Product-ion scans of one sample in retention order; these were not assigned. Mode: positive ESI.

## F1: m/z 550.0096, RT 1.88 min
strong (>30%): 526.4990 526.9907
medium (5-30%): 115.9621 133.9709 145.9641 158.0939 320.1731 345.1732 376.9362 462.1488 475.1299 482.9707 510.2436 525.9965 527.4930 527.9915 529.6735 532.0034 538.5054 539.1476 539.5011 540.5025

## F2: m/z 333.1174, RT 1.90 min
strong (>30%): 149.0650 333.1148
medium (5-30%): 131.0013 135.0060 153.0006 164.8754 166.0610 167.1084 205.1965 208.9613 212.1033 234.9869 272.9581 273.0003 275.1241 281.0178 283.8945 285.7219 290.0946 291.0691 303.0719 323.6676

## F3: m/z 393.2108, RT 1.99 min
strong (>30%): 393.2105
medium (5-30%): 80.9468 92.9883 117.9688 135.0466 173.1025 184.1126 195.0456 216.0829 263.9389 265.1451 268.1181 287.8914 289.1014 300.9458 331.2264 335.1602 344.0228 347.1844 350.0701 378.1415 391.1683

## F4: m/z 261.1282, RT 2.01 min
strong (>30%): 261.1288
medium (5-30%): 98.9788 116.9902 121.0987 134.9976 144.9612 157.0147 159.0688 166.9841 175.9754 177.0076 183.0145 191.9866 195.0229 195.1049 201.0014 201.0936 203.0732 210.0083 219.0171 221.9874 249.9396

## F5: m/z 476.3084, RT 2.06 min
strong (>30%): 177.1094 459.2770 476.3112
medium (5-30%): 89.0579 90.0644 121.0848 133.0871 156.9352 175.0995 181.1081 224.0239 250.8915 254.9530 283.1674 303.0764 319.1920 327.0157 352.0150 360.3723 401.7893 406.9672 454.9812

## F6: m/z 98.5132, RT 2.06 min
strong (>30%): 87.0055 96.0119
medium (5-30%): 86.0068 88.0068

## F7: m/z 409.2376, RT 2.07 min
strong (>30%): 409.2407
medium (5-30%): 86.0991 110.0683 120.0828 129.1050 132.1050 138.0700 166.0591 181.1105 209.1027 217.1342 233.1676 245.1285 322.1945 358.2120
weak (<5%): 136.0800 210.1067 218.1372 251.1049 257.9699 306.3726 340.1931

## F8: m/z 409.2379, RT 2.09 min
strong (>30%): 409.2373
medium (5-30%): 86.0980 110.0722 120.0835 129.1032 139.0666 143.1211 164.0891 210.1082 216.1357 217.1387 237.1044 245.1231 256.0633 282.9631 290.9533 322.1975 330.9935 350.1619 355.9787 369.0760 407.1688

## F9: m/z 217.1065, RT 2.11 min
strong (>30%): 217.1058
medium (5-30%): 92.9025 127.9796 133.0980 133.9309 151.9480 151.9732 152.9693 168.9698 170.9777 171.0726 173.0102 173.9810 174.9653 175.9762 177.0090 181.9876 192.9895 193.9976 210.9852 215.1341

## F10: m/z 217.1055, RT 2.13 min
strong (>30%): 217.1073
medium (5-30%): 98.9735 113.0602 131.0158 132.9611 133.9258 139.0789 141.0911 150.9650 165.0573 168.9857 173.9746 173.9888 174.9774 188.1467 189.0385 192.9773 193.9820

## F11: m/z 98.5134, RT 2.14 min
strong (>30%): 87.0064 96.0127
medium (5-30%): 80.9752

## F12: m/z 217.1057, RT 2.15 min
strong (>30%): 173.9880 217.1064
medium (5-30%): 111.9841 125.0950 130.9808 131.9574 132.9600 133.9253 133.9563 155.9782 156.9813 174.9850 176.0268 191.9917 192.9920 205.0627 209.9862 210.9897 214.8671
weak (<5%): 142.9547

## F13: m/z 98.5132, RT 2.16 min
strong (>30%): 87.0043 96.0095
medium (5-30%): 78.0017 86.0068 96.0940

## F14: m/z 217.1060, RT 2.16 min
strong (>30%): 217.1056
medium (5-30%): 118.9669 128.0333 128.9597 131.0002 131.0882 142.0171 147.0009 151.9445 151.9791 155.9743 157.0054 161.0544 169.9966 170.9440 173.9853 174.9876 175.9843 187.1365 192.9851 193.9981 210.9931

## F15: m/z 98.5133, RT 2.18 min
strong (>30%): 87.0064 96.0103
medium (5-30%): 77.9973

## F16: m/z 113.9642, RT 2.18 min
strong (>30%): 90.9480 113.9642

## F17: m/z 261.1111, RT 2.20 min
strong (>30%): 261.1103
medium (5-30%): 195.0216 219.1040 237.1163
weak (<5%): 81.0698 98.9796 133.0513 140.0007 159.0006 163.0038 167.0282 177.0173 183.0721 194.0261 200.9648 208.0028 213.0290 225.0980 257.1200

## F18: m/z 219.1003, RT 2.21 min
strong (>30%): 219.0989
medium (5-30%): 91.0542 98.9749 116.9860 131.0014 135.0007 146.1038 149.9815 166.0116 176.9682 187.0599 191.0929 195.0126 206.0513 209.0540 217.1117
weak (<5%): 182.0618

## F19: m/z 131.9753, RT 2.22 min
strong (>30%): 86.1002 91.0561 112.9935 114.9704 119.0836 129.0699 131.9756
medium (5-30%): 90.9032 103.0564 113.9694 116.0620

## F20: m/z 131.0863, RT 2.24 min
strong (>30%): 103.0572 131.0875
medium (5-30%): 84.0468 86.0890 91.0555 93.0213 101.0196 110.9739 113.9455 113.9631 119.0150 119.0310 128.0370

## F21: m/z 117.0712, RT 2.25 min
strong (>30%): 117.0706
medium (5-30%): 115.0543
weak (<5%): 91.0566 98.0204 98.9756

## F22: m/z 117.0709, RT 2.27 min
strong (>30%): 117.0709
medium (5-30%): 115.0534
weak (<5%): 74.9385 91.0560 92.9473 107.0232

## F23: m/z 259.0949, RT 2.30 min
strong (>30%): 219.1043 259.0959
medium (5-30%): 88.8915 95.0829 117.0687 123.1196 131.0014 132.9549 149.1353 150.9828 167.0291 167.8607 173.9990 189.0029 195.0206 198.1215 225.2214 235.9998 237.1104 243.1326 244.0511 254.0135

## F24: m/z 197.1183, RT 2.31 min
strong (>30%): 155.9767 173.9854 197.1191
medium (5-30%): 111.9886 133.0995 135.0886 135.1205 150.9702 151.1088 154.9856 161.1025 179.1075 191.9978
weak (<5%): 108.0866 114.9456 116.9753 119.0485 119.0890 137.0639 142.0027 142.9533 153.9785

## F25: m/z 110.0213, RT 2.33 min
strong (>30%): 77.9965 87.0057 96.0115
medium (5-30%): 98.0194 99.0145 99.9490

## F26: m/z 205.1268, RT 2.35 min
strong (>30%): 205.1248
medium (5-30%): 103.0504 118.9430 121.0371 127.0959 146.0984 153.0888 161.0248 161.0853 162.0074 163.1190 164.0289 173.0940 173.1337 174.8966 176.9747 187.1150 189.0892 193.0230 193.0996 202.0670
weak (<5%): 175.1950

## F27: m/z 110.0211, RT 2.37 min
strong (>30%): 87.0055 96.0097
medium (5-30%): 78.0015 81.0693 90.9490 95.0172 96.0941 98.0143 99.0120 99.9510 110.0209

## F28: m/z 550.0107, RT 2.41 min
strong (>30%): 115.9620 526.9878
medium (5-30%): 98.9744 133.9730 151.0082 209.9403 211.8986 273.0078 310.9749 317.9932 318.0750 335.1021 357.0417 359.2646 435.8691 509.3635 525.9930 526.5025 527.4882 527.9886 531.5092 538.0034

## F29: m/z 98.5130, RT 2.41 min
strong (>30%): 87.0055 96.0102
medium (5-30%): 77.9998 83.0494 86.0081

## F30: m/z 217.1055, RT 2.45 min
strong (>30%): 217.1044
medium (5-30%): 114.9463 131.9503 139.9680 147.0818 150.9682 152.0548 155.9783 161.0947 192.9725 193.9939 201.1537 212.9944 213.0854
weak (<5%): 173.9881 214.7897

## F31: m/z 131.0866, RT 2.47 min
strong (>30%): 86.0968 91.0529 113.9633 131.0871
medium (5-30%): 107.0160 107.9780 116.0600 119.0118 119.9742 128.0250

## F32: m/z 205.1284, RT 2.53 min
strong (>30%): 205.1275
medium (5-30%): 117.0941 127.0931 159.9472 163.1141 177.0773 178.1163 181.0319 187.1147 189.1124
weak (<5%): 85.0632 145.1047 151.1444 163.9773 169.0709 181.9961 183.0198 187.0448 194.0280 198.0231

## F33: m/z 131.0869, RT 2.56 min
strong (>30%): 131.0864
medium (5-30%): 86.0997 113.9618 116.0618 117.0418 119.0145
weak (<5%): 90.9071

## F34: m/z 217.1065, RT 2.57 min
strong (>30%): 217.1042
medium (5-30%): 121.0010 122.1072 132.9638 133.9342 155.9729 164.0468 169.0691 174.9839 176.0281 176.1492 179.0187 192.9721 193.0143 194.9703 196.9424 203.0323
weak (<5%): 174.9545

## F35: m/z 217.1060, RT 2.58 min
strong (>30%): 217.1056
medium (5-30%): 105.0120 111.9896 133.9293 151.9410 152.9715 173.1308 173.9850 190.9796 201.0296 210.9940 213.2564
weak (<5%): 132.9610 169.1059 171.1148 177.0062 195.0133

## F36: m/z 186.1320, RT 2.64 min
strong (>30%): 163.1162 181.1275 186.1302
medium (5-30%): 85.0249 116.9884 117.0669 117.9788 119.9753 121.0673 127.9783 128.0591 131.0867 139.9953 141.0149 144.9931 161.9731 162.1030 164.0292 177.0197 179.9863 181.0040 181.9709

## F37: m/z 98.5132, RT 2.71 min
strong (>30%): 87.0054 96.0087
medium (5-30%): 87.9204 88.0075 89.9509 95.0112

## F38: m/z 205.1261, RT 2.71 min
strong (>30%): 205.1273
medium (5-30%): 127.0941 132.0704 133.0749 144.9868 145.1049 163.1208 176.9857 181.1293 187.1136
weak (<5%): 132.9604 159.1131 186.1062 189.0946

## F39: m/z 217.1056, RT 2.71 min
strong (>30%): 217.1037
medium (5-30%): 132.9601 133.9317 150.9684 155.9819 156.9691 174.9460 176.9787 194.9400 201.9160 207.0898

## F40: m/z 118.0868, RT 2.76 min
strong (>30%): 118.0876
medium (5-30%): 115.0612

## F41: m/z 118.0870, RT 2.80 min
strong (>30%): 118.0870
medium (5-30%): 98.0163

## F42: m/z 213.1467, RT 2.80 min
strong (>30%): 213.1499
medium (5-30%): 84.9555 109.0671 112.9574 134.0876 150.9341 153.0761 158.0097 170.1849 172.9795 184.9304

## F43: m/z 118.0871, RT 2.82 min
strong (>30%): 118.0866
medium (5-30%): 85.0178 94.9461 98.0198

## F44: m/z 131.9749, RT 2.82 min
strong (>30%): 77.0426 86.0967 97.0131
medium (5-30%): 79.9968 90.9469 111.0209 113.9659 131.9738

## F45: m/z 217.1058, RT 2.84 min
strong (>30%): 217.1064
medium (5-30%): 174.9545 184.0246 198.0499
weak (<5%): 116.9621 117.0679 129.9965 169.9515 173.9852 188.1092 192.9816 199.0937 205.9762

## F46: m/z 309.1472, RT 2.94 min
strong (>30%): 309.1456
medium (5-30%): 90.9786 107.9660 181.1103 186.0736 203.0625 203.9800 205.0793 214.8766 219.1371 223.0388 231.0607 233.0647 267.0666 267.9522 274.0859 276.1438 280.9426 284.9849 291.1504 294.1613 303.1447

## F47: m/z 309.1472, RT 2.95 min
strong (>30%): 309.1473
medium (5-30%): 121.0284 127.0732 131.0906 145.0639 179.0514 179.0698 193.0036 201.0676 201.9793 204.0881 208.0527 214.0761 219.0513 220.8547 234.1382 243.1327 274.0936 285.0768 287.0295 290.0898 291.1273

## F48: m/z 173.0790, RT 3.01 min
strong (>30%): 131.9277 173.0808
medium (5-30%): 116.0087 119.9532 125.9645 132.0117 133.9258 140.9505 149.9369 150.0192 151.0185 154.9707 155.9809

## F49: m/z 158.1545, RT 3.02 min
strong (>30%): 158.1554
medium (5-30%): 102.0939 115.9638 116.9443 132.0994 133.9732 142.9694 152.9726
weak (<5%): 98.9770

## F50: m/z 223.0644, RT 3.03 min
strong (>30%): 207.0346 223.0642
medium (5-30%): 95.0893 117.9587 145.0924 178.1240 191.0020 208.0373 209.0156
weak (<5%): 83.0218 91.0367 116.9940 135.0486 149.1256 155.9742 158.0244 197.9775 198.9665 207.1608 208.0997 212.1085 214.9811

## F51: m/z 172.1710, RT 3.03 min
strong (>30%): 172.1688
medium (5-30%): 90.9072 113.9409 129.0632 141.0797 145.0702 148.0169 148.9458 149.9427 150.0158 153.0807 155.1067 155.9759
weak (<5%): 139.1162 139.9901

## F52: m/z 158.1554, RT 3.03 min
strong (>30%): 158.1542
medium (5-30%): 102.0928 115.9591 116.9708 116.9896 117.9603 128.0633 131.0841 139.0181
weak (<5%): 98.9899 131.9891

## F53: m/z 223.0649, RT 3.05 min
strong (>30%): 223.0643
medium (5-30%): 207.0327 209.0098 212.9527
weak (<5%): 131.0773 149.0202 149.1364 150.9697 151.9554 154.9701 156.9852 156.9995 175.0571 178.1212 180.9786 190.9777 192.0042 193.0985 199.9324 205.1958 206.9727 210.0616

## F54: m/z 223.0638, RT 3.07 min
strong (>30%): 223.0654
medium (5-30%): 119.0460 121.0660 141.9645 149.1258 150.0235 151.0595 154.0770 155.9801 168.9504 177.0087 177.9604 180.9476 191.0026 193.0046 194.9890 207.0332

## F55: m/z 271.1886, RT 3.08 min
strong (>30%): 271.1883
medium (5-30%): 111.0824 117.0680 136.1186 139.1093 152.0561 176.9868 183.1513 217.0087 218.0581 251.1975 255.1578
weak (<5%): 195.1393 235.9200 256.1676

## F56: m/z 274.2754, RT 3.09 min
strong (>30%): 274.2774
medium (5-30%): 127.0552 230.2543 249.8880 257.2670 272.2549
weak (<5%): 133.9296 161.0070 169.9926 173.9853 175.0373 184.0210 187.0325 215.9347 218.8687 231.9940 234.8859 256.2404 256.2650

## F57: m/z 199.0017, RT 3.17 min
strong (>30%): 175.9864
medium (5-30%): 80.9484 116.9727 126.9676 129.0692 157.9785 165.0381 173.8957 174.9793 176.9665 177.9883 180.9321 181.1095 193.0338 194.9443

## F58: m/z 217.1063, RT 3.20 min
strong (>30%): 217.1084
medium (5-30%): 91.0571 128.0659 133.9302 135.9262 155.9763 156.0899 158.0173 169.9938 173.9911 174.9570 177.0094 192.9141 210.9235 214.0062
weak (<5%): 147.0371 176.0237 215.1254

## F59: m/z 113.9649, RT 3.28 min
strong (>30%): 90.9481 100.0098 101.9997 111.0107 113.9624
medium (5-30%): 74.9386 88.0219 102.1086

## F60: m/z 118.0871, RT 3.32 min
strong (>30%): 118.0880
medium (5-30%): 76.9381 95.0509 98.9794 112.9537 115.0608

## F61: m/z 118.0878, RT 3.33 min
strong (>30%): 118.0866
medium (5-30%): 76.9339 85.9483

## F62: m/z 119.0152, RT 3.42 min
strong (>30%): 76.9337 104.9390 119.0152
medium (5-30%): 111.9652

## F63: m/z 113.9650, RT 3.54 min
strong (>30%): 90.9490 113.9644
medium (5-30%): 100.0083 100.9415 108.9590 112.0172

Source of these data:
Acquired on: maXis
Run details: run type: pooled QC
Project: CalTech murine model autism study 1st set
